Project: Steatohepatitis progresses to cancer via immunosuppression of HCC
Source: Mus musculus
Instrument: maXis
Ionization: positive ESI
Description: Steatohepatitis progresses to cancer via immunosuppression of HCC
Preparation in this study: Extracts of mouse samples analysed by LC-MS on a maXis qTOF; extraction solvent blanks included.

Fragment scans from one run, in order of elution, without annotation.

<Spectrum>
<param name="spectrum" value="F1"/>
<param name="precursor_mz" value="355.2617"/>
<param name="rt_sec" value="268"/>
<mzs>86.0950 107.0862 119.0866 121.1043 133.1035 135.1156 139.9185 147.0819 151.1116 157.1015 159.1154 161.1301 195.1362 207.1387 212.1674 221.1573 253.1931 276.2338 277.2111 294.2454 295.2119 295.2395 308.1899 321.1975 335.2236 337.2534 353.2322 355.2631</mzs>
<intensities>64 87 117 69 65 72 54 66 106 58 94 77 100 68 92 68 65 87 87 493 70 105 55 55 83 60 109 999</intensities>
</Spectrum>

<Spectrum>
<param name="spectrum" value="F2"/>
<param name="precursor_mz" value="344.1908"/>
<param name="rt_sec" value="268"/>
<mzs>81.0711 84.0804 106.0640 123.0825 142.0775 156.0646 164.0784 165.1286 193.1369 225.1651 232.0892 253.2005 262.1968 265.1140 268.1338 285.1885 289.1802 291.1980 307.1905 314.1567 314.6745 323.1656 327.1823 327.2286 342.1332 342.2191 342.2523 344.1906</mzs>
<intensities>192 949 152 199 127 121 105 133 105 140 124 195 115 109 112 109 109 112 180 146 121 267 105 186 109 214 177 999</intensities>
</Spectrum>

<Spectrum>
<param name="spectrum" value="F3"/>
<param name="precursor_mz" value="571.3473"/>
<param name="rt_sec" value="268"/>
<mzs>86.0964 120.0845 145.1021 147.1181 159.1195 161.1352 185.1342 189.1342 195.1462 199.1517 207.1440 243.1171 245.1541 259.1729 319.2448 337.2536 355.2659 356.2693 357.2780 373.2746 374.2770 375.2809 391.2868 392.2883 409.3044 473.3366 535.3314 569.3316</mzs>
<intensities>121 52 60 122 117 92 56 81 65 56 81 59 62 55 52 99 999 260 63 824 318 58 210 108 64 53 70 94</intensities>
</Spectrum>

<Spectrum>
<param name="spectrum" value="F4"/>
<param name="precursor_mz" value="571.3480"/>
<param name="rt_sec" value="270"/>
<mzs>86.0967 135.1197 147.1183 161.1347 173.1276 185.1332 199.1124 199.1511 211.1494 213.1605 255.2118 273.1859 313.2314 330.1809 355.2649 356.2672 371.2592 373.2748 374.2772 389.2737 391.2853 409.3025 447.2465 474.3301 551.3361 568.3085 568.3851 569.3315</mzs>
<intensities>105 79 81 113 90 107 75 113 99 118 67 87 78 72 999 225 89 798 200 71 295 88 67 72 77 119 73 184</intensities>
</Spectrum>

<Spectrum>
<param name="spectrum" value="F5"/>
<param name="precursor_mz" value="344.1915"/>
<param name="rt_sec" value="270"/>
<mzs>84.0821 84.8949 111.0262 119.0871 147.1118 151.1115 157.1072 161.0945 171.1146 185.1108 203.1505 204.1175 209.1288 223.1805 248.1269 283.1673 303.1519 309.1673 309.2072 314.1634 323.1655 325.1956 327.2416 328.2435 332.1758 333.1740 333.2117 344.1898</mzs>
<intensities>247 159 173 169 145 162 201 162 191 155 169 141 152 141 134 145 166 162 138 441 304 169 247 247 141 138 145 999</intensities>
</Spectrum>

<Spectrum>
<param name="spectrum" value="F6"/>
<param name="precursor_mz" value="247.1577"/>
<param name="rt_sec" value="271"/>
<mzs>79.0541 109.1019 111.1147 119.0869 121.0298 123.0938 126.0431 128.0590 139.1115 142.0773 155.1076 158.0587 161.0956 169.0132 173.1075 176.0933 182.0515 182.1074 195.8492 201.1635 203.1467 208.1100 211.1387 221.0578 224.1005 231.1443 237.1266 240.1249</mzs>
<intensities>114 286 114 69 86 72 110 62 93 76 107 76 76 93 86 107 747 76 65 134 999 93 76 69 103 410 79 103</intensities>
</Spectrum>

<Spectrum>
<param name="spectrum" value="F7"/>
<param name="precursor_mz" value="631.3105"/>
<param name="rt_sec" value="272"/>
<mzs>86.0976 120.0806 121.1028 128.0737 129.1009 161.1343 172.1210 202.1183 210.1347 213.1272 227.1453 227.1831 241.0348 242.0396 249.0905 293.2222 319.2401 337.2551 338.2587 374.1592 453.2004 464.2870 577.2838 578.2728 595.2838 612.3467 613.3150 631.3045</mzs>
<intensities>93 72 79 75 135 96 78 77 105 222 111 113 201 85 72 98 142 192 180 84 78 84 383 139 135 98 84 999</intensities>
</Spectrum>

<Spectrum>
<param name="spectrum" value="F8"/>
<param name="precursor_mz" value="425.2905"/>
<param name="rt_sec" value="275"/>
<mzs>84.0799 95.0857 116.0685 147.1184 159.1150 173.1310 175.1129 183.1201 193.1752 197.1361 227.1449 277.2128 282.2094 293.2179 309.1878 311.2293 325.2461 335.2252 351.2288 353.2442 355.2625 359.2571 369.2422 371.2549 387.2505 389.2735 390.2722 407.2759</mzs>
<intensities>201 500 217 290 267 260 240 228 197 248 221 190 186 314 197 240 279 314 492 767 275 201 364 999 310 627 267 558</intensities>
</Spectrum>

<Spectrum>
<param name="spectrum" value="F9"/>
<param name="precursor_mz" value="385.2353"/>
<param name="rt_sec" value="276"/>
<mzs>86.0945 105.0708 119.0852 125.0971 151.1094 154.1251 159.1204 171.1190 172.1252 179.1114 181.1075 197.1317 199.1503 201.1705 215.1430 219.1405 227.1805 271.1760 325.2013 326.2100 335.2336 353.2474 367.2214 369.2412 371.2614 383.2106 383.2398 385.2374</mzs>
<intensities>243 206 201 214 348 260 201 306 248 235 243 395 231 248 541 206 256 206 999 231 210 285 239 252 789 277 210 986</intensities>
</Spectrum>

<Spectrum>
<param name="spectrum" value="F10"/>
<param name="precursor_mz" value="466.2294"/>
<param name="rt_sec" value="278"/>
<mzs>87.0439 145.0986 169.0821 173.0802 173.1339 191.0972 209.1335 227.0370 233.1650 237.1655 243.0852 259.1238 265.1735 277.1299 345.1578 363.1722 364.1626 371.2656 428.2918 429.2933 430.2877 445.7357 446.2591 447.2338 447.2816 449.3139 450.2128 464.2724</mzs>
<intensities>508 260 292 420 453 265 248 243 237 287 254 872 292 326 999 309 237 447 237 320 342 243 248 298 243 232 315 706</intensities>
</Spectrum>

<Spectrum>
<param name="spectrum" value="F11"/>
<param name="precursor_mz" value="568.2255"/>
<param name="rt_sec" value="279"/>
<mzs>86.0978 311.2208 355.2650 356.2716 373.2758 391.2837 393.2119 394.2078 411.2238 412.2244 427.2134 429.2339 430.2353 445.2342 447.2455 465.2551 491.1801 509.1931 525.1826 527.1936 528.1967 543.2000 545.2097 546.2172 547.2218 548.2153 565.2910 565.3550</mzs>
<intensities>40 32 198 66 122 73 145 42 292 71 63 311 39 74 189 56 60 93 63 433 119 176 999 226 63 36 33 51</intensities>
</Spectrum>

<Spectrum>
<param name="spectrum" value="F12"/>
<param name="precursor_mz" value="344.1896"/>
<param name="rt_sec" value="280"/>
<mzs>84.0795 109.0676 135.1204 137.0997 142.0759 149.1339 155.1129 157.1026 167.1069 177.1725 212.1740 224.1738 229.1347 231.1421 243.1032 279.2295 281.1570 283.2023 287.1392 299.1703 309.2065 314.1620 326.2066 327.1635 327.2946 335.1703 342.1758 344.1915</mzs>
<intensities>496 117 200 217 121 172 131 179 138 162 117 141 114 121 176 162 179 183 152 186 444 165 200 148 117 141 193 999</intensities>
</Spectrum>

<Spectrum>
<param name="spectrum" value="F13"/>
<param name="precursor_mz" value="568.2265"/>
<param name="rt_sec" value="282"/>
<mzs>219.1432 257.1875 355.2675 373.2697 393.2094 394.2054 411.2226 412.2245 427.2093 429.2289 430.2342 431.2349 445.2249 447.2404 448.2495 465.2546 491.1781 509.1877 510.1895 527.1974 528.2007 529.1968 545.2100 546.2104 547.2163 565.3265 565.3605 566.3048</mzs>
<intensities>36 42 117 102 148 77 487 203 33 350 112 42 64 233 67 132 72 133 53 639 190 66 999 271 107 56 42 35</intensities>
</Spectrum>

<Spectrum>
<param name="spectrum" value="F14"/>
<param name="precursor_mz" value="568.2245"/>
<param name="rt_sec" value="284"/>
<mzs>285.1224 355.2634 373.2713 391.2936 393.2126 394.2119 411.2221 412.2238 413.2243 429.2314 430.2372 447.2480 448.2408 465.2522 491.1764 509.1903 510.1893 527.1981 528.2015 529.1929 545.2104 546.2160 547.2146 548.3737 565.3029 565.3580 566.3845 568.2291</mzs>
<intensities>43 105 43 32 238 45 565 204 33 410 173 286 129 101 71 92 47 633 185 38 999 223 62 32 41 47 122 45</intensities>
</Spectrum>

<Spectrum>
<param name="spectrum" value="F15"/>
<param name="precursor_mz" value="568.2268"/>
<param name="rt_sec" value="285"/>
<mzs>134.1022 159.1181 337.2559 355.2661 373.2719 393.2138 394.2149 395.1925 411.2221 412.2256 429.2342 447.2443 448.2479 465.2516 466.2523 491.1813 495.3193 509.1835 510.1915 527.1987 528.2030 529.2015 530.1946 545.2100 546.2128 547.2136 565.3066 566.3802</mzs>
<intensities>50 34 45 64 49 184 36 31 548 145 415 276 58 93 38 36 70 115 61 806 144 107 31 999 246 129 31 104</intensities>
</Spectrum>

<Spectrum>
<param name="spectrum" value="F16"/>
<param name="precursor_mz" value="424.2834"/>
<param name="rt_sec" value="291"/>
<mzs>116.0708 145.1023 168.1394 173.1237 177.1310 189.1173 193.1228 196.1349 197.1376 213.1667 221.1546 225.1656 261.1848 277.2185 281.2252 295.2289 309.2214 353.2512 355.2633 369.2411 371.2586 373.2742 387.2603 389.2693 405.2719 407.2749 422.2926 424.2820</mzs>
<intensities>98 142 366 145 98 124 97 999 187 106 109 144 107 142 151 160 600 127 450 181 296 462 213 369 200 142 142 289</intensities>
</Spectrum>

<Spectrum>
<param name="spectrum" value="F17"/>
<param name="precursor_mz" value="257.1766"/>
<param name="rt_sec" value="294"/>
<mzs>79.0541 81.0703 119.0842 123.1187 129.1445 130.0912 133.1056 147.1169 162.1143 165.1288 175.1129 181.0743 193.1300 197.1933 205.1583 211.1355 225.1201 226.1271 228.1462 229.1165 229.1461 230.1486 233.0445 235.1162 237.1496 239.1470 255.1119 257.1749</mzs>
<intensities>79 65 75 95 61 61 63 140 144 111 142 59 93 52 59 176 66 65 56 75 999 190 83 59 72 149 88 160</intensities>
</Spectrum>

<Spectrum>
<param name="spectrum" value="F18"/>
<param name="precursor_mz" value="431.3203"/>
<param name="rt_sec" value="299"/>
<mzs>131.0849 133.1030 145.0999 146.0276 156.0765 163.0753 171.1174 173.1115 173.1351 175.1162 175.1551 202.8226 213.1656 276.2140 295.2309 303.1966 337.2619 355.2641 381.3169 395.2477 395.3017 399.3266 413.3046 414.3046 415.2444 417.3428 429.2742 431.3169</mzs>
<intensities>163 239 122 169 125 151 230 140 315 224 125 125 140 143 184 131 125 504 160 143 189 215 938 215 137 137 443 999</intensities>
</Spectrum>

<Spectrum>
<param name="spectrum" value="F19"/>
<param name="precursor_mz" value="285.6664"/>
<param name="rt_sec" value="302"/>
<mzs>80.9441 133.1062 144.0648 176.0817 181.0561 181.1033 185.0862 190.0939 197.1101 199.1565 203.0668 205.1185 206.1186 212.1308 215.1222 224.1274 233.1286 242.1374 245.1456 251.1434 257.2526 260.1482 263.1528 269.1068 272.1555 273.1591 274.1539 283.1620</mzs>
<intensities>82 80 67 74 68 71 74 88 138 79 73 92 145 79 382 999 308 652 73 243 80 550 152 73 165 99 133 82</intensities>
</Spectrum>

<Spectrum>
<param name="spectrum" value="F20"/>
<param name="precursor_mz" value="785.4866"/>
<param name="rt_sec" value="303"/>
<mzs>159.1188 161.1384 173.1336 213.1660 241.2024 255.2118 277.2196 295.2309 313.2187 319.2410 327.2345 337.2546 355.2646 356.2709 357.2742 359.1884 360.1988 373.2160 373.2779 374.2787 375.1694 375.2205 377.2002 377.2384 378.2121 379.2436 391.2902 708.3983</mzs>
<intensities>99 93 115 95 151 101 294 109 102 124 254 254 999 416 109 866 124 110 670 309 104 145 546 125 104 113 254 116</intensities>
</Spectrum>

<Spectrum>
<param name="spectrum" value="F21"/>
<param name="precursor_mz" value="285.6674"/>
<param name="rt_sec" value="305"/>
<mzs>81.0672 105.0742 133.1017 152.0865 172.0870 183.1182 191.0943 193.0412 197.0502 198.1164 203.0602 203.1033 206.1228 215.1199 216.1206 224.1262 233.1320 242.1382 243.1422 243.1939 251.1432 252.1439 260.1490 261.1482 263.1546 272.1591 274.1559 275.1628</mzs>
<intensities>144 117 96 87 135 92 98 96 135 103 99 131 169 381 112 999 761 359 90 94 165 138 525 115 133 273 87 101</intensities>
</Spectrum>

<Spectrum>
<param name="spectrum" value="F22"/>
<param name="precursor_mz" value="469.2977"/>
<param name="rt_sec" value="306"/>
<mzs>119.0840 159.1182 355.2644 356.2685 373.2779 392.2496 401.2578 410.2608 410.7636 411.2234 419.2644 419.7654 428.2736 428.7725 429.2333 430.2310 431.2775 437.2697 446.2834 446.7833 447.2420 448.2482 457.7902 458.2894 465.2535 466.2523 467.2661 467.3452</mzs>
<intensities>104 110 353 146 217 154 258 497 307 253 526 215 220 158 479 106 144 135 499 262 999 283 690 355 674 235 101 139</intensities>
</Spectrum>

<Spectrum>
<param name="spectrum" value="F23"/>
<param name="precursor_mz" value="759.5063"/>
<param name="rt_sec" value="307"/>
<mzs>133.0994 135.1179 161.1336 269.1915 287.2072 305.2124 306.2194 315.1956 329.1747 332.2267 333.2096 335.2300 337.1766 343.2631 350.2291 351.2206 352.2155 353.1929 355.1905 355.2658 356.1930 356.2690 373.2746 374.2822 391.2886 392.2921 409.2948 425.2189</mzs>
<intensities>86 98 115 89 89 421 86 267 89 131 93 184 100 99 144 427 92 91 411 932 88 222 999 302 268 96 139 99</intensities>
</Spectrum>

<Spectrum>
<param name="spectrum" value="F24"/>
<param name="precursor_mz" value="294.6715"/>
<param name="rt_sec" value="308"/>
<mzs>106.0690 113.9638 115.0547 119.0655 131.0832 131.9785 137.0990 145.1037 149.0958 150.9926 171.0098 173.0136 177.0789 181.1041 195.1435 205.0962 208.0945 213.0712 214.0953 217.1320 221.1323 231.1608 232.1160 241.1192 244.1340 247.0447 277.2195 279.2457</mzs>
<intensities>418 296 265 285 275 449 367 999 347 347 265 336 285 357 265 306 326 326 714 265 591 306 316 285 500 275 438 408</intensities>
</Spectrum>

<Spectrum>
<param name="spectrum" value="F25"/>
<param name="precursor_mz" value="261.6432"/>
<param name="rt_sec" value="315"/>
<mzs>79.0211 81.0664 93.0697 171.0345 175.1098 186.1212 192.1005 195.0552 212.0868 212.1275 213.0893 214.1144 223.1228 225.1462 231.1156 232.1247 233.1302 235.0935 235.1654 237.0617 237.1492 240.1243 241.1330 242.1377 250.1365 253.1509 253.1906 259.1463</mzs>
<intensities>63 97 74 68 77 68 80 71 77 86 66 123 431 74 80 522 100 74 63 71 63 208 999 97 505 126 77 97</intensities>
</Spectrum>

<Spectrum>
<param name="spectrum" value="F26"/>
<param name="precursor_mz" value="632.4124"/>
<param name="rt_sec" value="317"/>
<mzs>159.1152 161.1344 233.0869 337.2538 355.2650 356.2693 373.2742 391.2765 401.2574 411.2161 429.2300 430.2350 445.2250 447.2422 448.2466 463.2324 465.2529 481.2445 482.2513 483.2664 605.4031 605.9001 606.4000 613.3864 622.3990 630.3651 630.4030 632.4142</mzs>
<intensities>56 64 46 67 221 41 147 71 43 59 246 47 131 320 151 55 97 103 43 67 127 107 59 41 63 44 79 999</intensities>
</Spectrum>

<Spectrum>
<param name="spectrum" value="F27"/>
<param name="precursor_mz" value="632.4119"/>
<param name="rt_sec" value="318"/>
<mzs>159.1135 187.1124 193.1251 229.1221 293.2137 320.2339 353.2482 355.2651 356.2719 373.2759 411.2244 427.2244 429.2346 445.2265 447.2454 448.2475 463.2330 465.2541 481.2580 605.4005 605.9008 606.4073 623.4146 629.3279 629.4125 630.3392 630.3831 632.4171</mzs>
<intensities>66 89 69 63 81 63 71 411 102 262 229 95 216 140 728 204 126 195 105 142 92 105 95 71 59 106 69 999</intensities>
</Spectrum>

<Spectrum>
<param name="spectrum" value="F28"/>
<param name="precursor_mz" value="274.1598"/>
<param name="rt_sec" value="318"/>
<mzs>135.0775 135.9498 149.1321 162.9078 167.0739 167.8663 175.1504 184.0963 191.1510 193.1123 194.1177 195.0500 196.1463 202.1380 215.1231 224.1331 225.1319 233.1335 235.1735 242.1365 250.1366 251.1535 255.1620 259.2328 263.1572 264.1110 272.1609 274.1563</mzs>
<intensities>156 166 151 202 141 136 151 257 151 172 141 151 217 197 151 166 298 389 207 156 252 197 177 172 151 182 999 187</intensities>
</Spectrum>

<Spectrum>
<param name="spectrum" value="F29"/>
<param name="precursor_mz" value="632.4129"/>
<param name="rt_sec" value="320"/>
<mzs>136.0762 173.1325 201.1698 229.1922 330.1836 337.2545 355.2663 356.2700 373.2809 411.2289 428.7706 429.2314 430.2411 447.2400 448.2445 465.2589 466.2548 481.2454 483.2688 605.4219 605.9046 614.4101 623.4063 629.3043 629.3636 629.4167 630.3911 632.4158</mzs>
<intensities>76 75 64 81 63 59 281 231 79 82 62 177 93 356 94 92 64 63 73 84 67 151 69 94 108 84 157 999</intensities>
</Spectrum>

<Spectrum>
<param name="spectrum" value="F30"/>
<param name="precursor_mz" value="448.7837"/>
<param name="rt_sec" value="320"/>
<mzs>133.1039 135.1172 145.0989 159.1187 177.1323 180.1012 195.1402 211.0696 353.2514 355.2664 373.2743 389.2766 410.2691 411.2251 419.2630 427.2562 428.2732 428.7653 429.2357 430.2335 436.2698 437.2647 437.7977 446.2790 446.7810 447.1693 447.2424 447.2797</mzs>
<intensities>117 146 176 135 131 103 105 115 229 259 119 184 138 338 117 166 160 107 307 150 160 356 150 999 229 107 623 336</intensities>
</Spectrum>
